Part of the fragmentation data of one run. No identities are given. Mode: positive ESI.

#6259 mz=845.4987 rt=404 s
842.8744 = 3; 843.2131 = 3; 845.4874 = 100

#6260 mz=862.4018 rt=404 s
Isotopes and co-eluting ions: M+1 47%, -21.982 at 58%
754.0166 = 4; 754.7151 = 4; 845.4752 = 8; 845.5201 = 4; 859.6635 = 4; 862.3890 = 100

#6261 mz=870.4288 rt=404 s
70.0610 = 100; 852.3864 = 100; 862.3767 = 100; 862.4014 = 100; 867.6958 = 100

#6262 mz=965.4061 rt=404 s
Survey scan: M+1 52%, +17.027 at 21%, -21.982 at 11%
870.4258 = 3; 870.4714 = 3; 962.3704 = 3; 962.4271 = 3; 965.3982 = 100

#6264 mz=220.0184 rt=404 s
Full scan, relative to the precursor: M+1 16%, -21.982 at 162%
177.1324 = 100; 205.1619 = 100

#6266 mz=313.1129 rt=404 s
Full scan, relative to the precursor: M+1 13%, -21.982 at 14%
83.0578 = 5; 110.0715 = 100; 152.0832 = 26; 152.0970 = 5; 180.0714 = 10; 254.1364 = 5

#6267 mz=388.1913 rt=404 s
70.0692 = 20; 84.0520 = 10; 86.0907 = 10; 86.0999 = 20; 87.0976 = 10; 89.0600 = 10; 101.0613 = 10; 111.0378 = 10; 112.0812 = 10; 124.9968 = 20; 129.0479 = 20; 129.1038 = 40; 156.0722 = 10; 158.0853 = 10; 171.0733 = 10; 171.1137 = 10; 184.0741 = 100; 185.0745 = 51; 185.0840 = 20; 185.0879 = 20; 200.1330 = 10; 201.1322 = 20; 212.1053 = 10; 216.1045 = 10; 255.1141 = 20; 257.1606 = 10; 283.1154 = 10; 388.1868 = 40

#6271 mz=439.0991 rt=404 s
98.0581 = 25; 213.1216 = 25; 241.9911 = 25; 243.0832 = 75; 280.0853 = 25; 311.1725 = 25; 341.1152 = 100; 342.2035 = 25; 359.1196 = 25; 378.0678 = 25; 396.0644 = 25; 396.0952 = 50; 396.1203 = 50; 421.0538 = 25; 421.1028 = 100

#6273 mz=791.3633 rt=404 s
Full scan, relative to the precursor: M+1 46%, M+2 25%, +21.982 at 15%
348.0537 = 3; 348.0747 = 3; 773.3317 = 3; 791.3604 = 100

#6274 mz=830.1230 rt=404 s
70.0586 = 7; 229.0955 = 7; 435.1635 = 13; 435.1840 = 7; 483.0606 = 73; 685.3176 = 7; 732.0724 = 7; 761.6683 = 7; 791.3802 = 7; 830.1250 = 100

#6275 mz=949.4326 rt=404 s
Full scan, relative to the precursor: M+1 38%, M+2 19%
553.3041 = 1; 789.3733 = 1; 790.3527 = 1; 790.3685 = 1; 830.1290 = 1; 843.3967 = 1; 843.4334 = 1; 843.4702 = 1; 917.0740 = 2; 946.4772 = 1; 949.4279 = 100

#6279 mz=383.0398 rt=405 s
130.0459 = 13; 161.9836 = 13; 174.0025 = 13; 175.0049 = 26; 184.0169 = 13; 192.0206 = 26; 192.0361 = 26; 206.0847 = 13; 214.0067 = 100; 235.9825 = 13; 266.0654 = 13; 338.0233 = 13; 365.9987 = 13

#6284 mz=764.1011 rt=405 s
608.0055 = 25; 704.0879 = 13; 732.0648 = 50; 732.0876 = 38; 764.0941 = 100

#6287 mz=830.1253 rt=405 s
250.0935 = 7; 435.1547 = 7; 435.1898 = 7; 461.0884 = 14; 483.0142 = 7; 483.0575 = 66; 702.6903 = 7; 761.3309 = 14; 808.1063 = 7; 808.1782 = 21; 821.3706 = 7; 830.1290 = 100

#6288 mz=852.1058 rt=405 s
392.0225 = 100; 443.1793 = 100; 584.9948 = 100; 705.0801 = 100; 849.4760 = 100

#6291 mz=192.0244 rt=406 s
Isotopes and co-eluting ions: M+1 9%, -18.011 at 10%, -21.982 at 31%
58.9899 = 50; 62.9817 = 50; 86.9902 = 50; 100.0174 = 100; 104.9980 = 50; 146.0275 = 50

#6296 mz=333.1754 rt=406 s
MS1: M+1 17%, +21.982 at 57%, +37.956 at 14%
53.0373 = 6; 60.0459 = 13; 80.0467 = 13; 84.0804 = 52; 97.0201 = 13; 97.0284 = 13; 98.9801 = 13; 101.1052 = 13; 102.0513 = 6; 108.0480 = 31; 112.0382 = 31; 125.0692 = 19; 129.1055 = 41; 130.0861 = 25; 130.0909 = 25; 136.0559 = 100; 147.1095 = 19; 167.9941 = 13; 178.0614 = 25; 186.0068 = 25; 186.1218 = 19; 187.1085 = 13; 204.1288 = 19; 204.1368 = 13; 232.0895 = 13; 291.1615 = 13; 320.0574 = 13; 333.1763 = 25

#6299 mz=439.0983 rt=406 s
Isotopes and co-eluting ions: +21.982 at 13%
243.0812 = 50; 297.1166 = 25; 341.0999 = 25; 341.1258 = 75; 341.1362 = 75; 352.1030 = 25; 359.1199 = 25; 378.0627 = 25; 379.0962 = 25; 396.0675 = 25; 396.0871 = 50; 396.0955 = 100; 396.1179 = 25; 421.0512 = 25; 421.0685 = 25; 421.0945 = 50; 421.1262 = 25

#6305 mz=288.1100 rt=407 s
93.0408 = 33; 110.0686 = 67; 110.0730 = 33; 156.0775 = 100

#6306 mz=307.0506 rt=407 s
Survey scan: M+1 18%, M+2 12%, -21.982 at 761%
58.0611 = 100; 59.0558 = 100; 70.0633 = 100; 72.0843 = 100; 162.0104 = 100; 187.0334 = 100

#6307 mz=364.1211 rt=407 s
136.0394 = 100; 177.0221 = 100; 188.0263 = 100; 244.0766 = 100; 286.1096 = 100; 305.0602 = 100; 305.0823 = 100

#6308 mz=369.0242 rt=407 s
157.1062 = 25; 167.9739 = 25; 169.9961 = 100; 170.0162 = 50; 178.0032 = 25; 199.9918 = 50; 200.0018 = 25; 214.0170 = 100; 239.9842 = 25; 252.0551 = 50; 254.1521 = 25; 264.0522 = 25; 264.0659 = 25; 325.0718 = 25; 352.0078 = 25

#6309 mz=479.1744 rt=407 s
203.0339 = 33; 381.0793 = 33; 381.1013 = 67; 479.1707 = 100

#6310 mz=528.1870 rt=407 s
213.0867 = 100; 250.1001 = 50; 528.1805 = 100

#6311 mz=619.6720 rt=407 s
70.0586 = 33; 104.0483 = 33; 191.1045 = 33; 201.1022 = 100; 229.1019 = 33; 416.2005 = 33; 543.6223 = 33; 543.6452 = 33; 543.9794 = 67; 576.3229 = 33; 601.2779 = 33; 603.6647 = 33

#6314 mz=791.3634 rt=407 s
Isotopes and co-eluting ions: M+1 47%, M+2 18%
726.0963 = 2; 788.8522 = 2; 788.8956 = 2; 788.9311 = 2; 791.3564 = 100

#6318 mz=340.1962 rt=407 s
78.0303 = 50; 136.0509 = 50; 138.0580 = 50; 178.1063 = 50; 193.1107 = 50; 235.1220 = 100; 239.0860 = 50; 239.1165 = 100; 281.1117 = 100; 281.1376 = 100

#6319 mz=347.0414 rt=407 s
70.0657 = 25; 186.1236 = 50; 199.9899 = 25; 200.0276 = 25; 214.0047 = 100; 276.1600 = 25

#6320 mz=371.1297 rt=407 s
70.0621 = 100; 73.0504 = 100; 115.0899 = 50; 129.0448 = 50; 171.9991 = 50; 213.9944 = 50; 284.1829 = 50

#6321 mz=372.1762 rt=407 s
60.0763 = 25; 104.1085 = 100; 171.1009 = 25; 184.0761 = 25

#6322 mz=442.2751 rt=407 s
177.0278 = 100; 218.0424 = 100; 254.1589 = 100; 264.0477 = 100; 266.0655 = 100; 343.1947 = 100

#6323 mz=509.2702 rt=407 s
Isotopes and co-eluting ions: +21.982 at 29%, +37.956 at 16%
70.0657 = 100; 299.1108 = 50; 509.2699 = 50

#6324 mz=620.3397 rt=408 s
70.0657 = 100; 104.0497 = 50; 181.0931 = 50; 201.1163 = 100; 229.0977 = 50; 543.9763 = 50; 544.3074 = 50; 576.6706 = 50; 620.3405 = 100

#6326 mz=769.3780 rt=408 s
70.0633 = 7; 195.0900 = 22; 326.1064 = 15; 326.1293 = 15; 455.1963 = 7; 617.0165 = 7; 685.2478 = 7; 694.3120 = 7; 694.3527 = 7; 705.3638 = 7; 769.3705 = 100

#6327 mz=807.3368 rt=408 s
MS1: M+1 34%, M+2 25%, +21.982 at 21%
200.0416 = 50; 702.3516 = 100; 702.6719 = 50; 702.7054 = 100; 769.3510 = 100; 769.3900 = 100; 789.3340 = 50; 804.8062 = 100; 804.8580 = 50

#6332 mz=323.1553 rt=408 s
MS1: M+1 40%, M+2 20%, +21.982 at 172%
166.0725 = 100; 241.1176 = 100; 267.1347 = 100; 278.0993 = 100

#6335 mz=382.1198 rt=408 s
84.0456 = 50; 131.9938 = 50; 182.0834 = 50; 195.0684 = 50; 267.0589 = 50; 285.0767 = 50; 337.0940 = 50; 364.1114 = 50; 382.1143 = 100

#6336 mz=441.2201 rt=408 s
70.0621 = 25; 110.0730 = 25; 175.1165 = 50; 195.0036 = 25; 197.1168 = 25; 405.1886 = 25; 423.1961 = 25; 423.2481 = 25; 424.2114 = 25; 441.2232 = 100

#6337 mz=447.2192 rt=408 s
110.0671 = 50; 126.0533 = 50; 203.1461 = 100; 203.1581 = 50; 273.1140 = 50; 292.1116 = 50; 342.0268 = 50

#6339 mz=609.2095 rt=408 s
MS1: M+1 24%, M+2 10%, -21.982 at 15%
591.1697 = 5; 591.2073 = 5; 609.2120 = 100

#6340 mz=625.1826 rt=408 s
169.0904 = 100; 200.1310 = 100; 609.2294 = 100; 623.2488 = 100

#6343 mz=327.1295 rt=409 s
98.9787 = 67; 100.0468 = 33; 102.0527 = 33; 110.0760 = 100; 151.0936 = 33; 156.0776 = 100; 184.0647 = 33; 195.0920 = 33; 222.0824 = 33; 228.0992 = 33; 233.0409 = 33; 268.0957 = 33

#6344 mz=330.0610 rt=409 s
70.0680 = 100; 84.0546 = 25; 136.0559 = 25; 151.0988 = 25; 169.1234 = 25; 181.0818 = 25; 197.1011 = 50; 198.1065 = 50; 285.0696 = 25

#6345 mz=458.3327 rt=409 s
70.0633 = 33; 104.0555 = 33; 104.1042 = 33; 129.1007 = 33; 197.0991 = 33; 227.1092 = 33; 308.1410 = 33; 326.1446 = 33; 343.1792 = 33; 458.3378 = 100

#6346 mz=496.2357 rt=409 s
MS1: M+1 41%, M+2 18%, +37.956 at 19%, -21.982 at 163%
70.0633 = 25; 271.0697 = 25; 283.1700 = 25; 381.1728 = 50; 399.1721 = 100; 496.2416 = 99

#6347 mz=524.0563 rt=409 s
136.0608 = 100; 232.0702 = 50; 411.2047 = 50; 428.0376 = 50

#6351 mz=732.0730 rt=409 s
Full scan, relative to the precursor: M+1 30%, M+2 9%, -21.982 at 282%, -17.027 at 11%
70.0633 = 6; 359.0559 = 6; 671.0607 = 6; 688.0760 = 6; 688.1240 = 6; 714.3645 = 6; 732.0803 = 100

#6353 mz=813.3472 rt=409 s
812.8553 = 10; 812.8994 = 21; 812.9314 = 10; 812.9715 = 10; 813.0356 = 21; 813.2560 = 10; 813.3000 = 31; 813.3682 = 100; 813.4523 = 21; 813.5165 = 10; 813.7289 = 10

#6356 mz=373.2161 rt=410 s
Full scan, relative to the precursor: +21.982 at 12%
84.0830 = 33; 105.1074 = 100; 136.0493 = 33; 136.0641 = 67; 223.1202 = 67; 241.1307 = 67; 272.1628 = 33; 276.1624 = 33; 296.9131 = 33; 314.1767 = 33; 329.1690 = 33; 329.1869 = 33; 329.2174 = 33

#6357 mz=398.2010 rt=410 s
70.0622 = 50; 70.0692 = 100; 101.0656 = 50; 136.0756 = 50; 172.1134 = 50; 186.0777 = 50; 223.1579 = 50; 226.1171 = 50; 230.0964 = 50; 248.1020 = 50; 248.1108 = 100; 283.1416 = 100; 284.1095 = 50; 380.1584 = 50

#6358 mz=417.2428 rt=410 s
70.0645 = 75; 116.0704 = 25; 153.0987 = 25; 156.0741 = 25; 158.0871 = 50; 175.1166 = 50; 197.1208 = 50; 288.1838 = 25; 288.2172 = 25; 399.2367 = 25; 400.2256 = 25; 417.2449 = 100

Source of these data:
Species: Homo sapiens
MS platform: ABI Sciex 6600 TripleTOF
Strain: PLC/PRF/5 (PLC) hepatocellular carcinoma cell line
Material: Cultured cells
Genotype: circLARP2 knockout
Run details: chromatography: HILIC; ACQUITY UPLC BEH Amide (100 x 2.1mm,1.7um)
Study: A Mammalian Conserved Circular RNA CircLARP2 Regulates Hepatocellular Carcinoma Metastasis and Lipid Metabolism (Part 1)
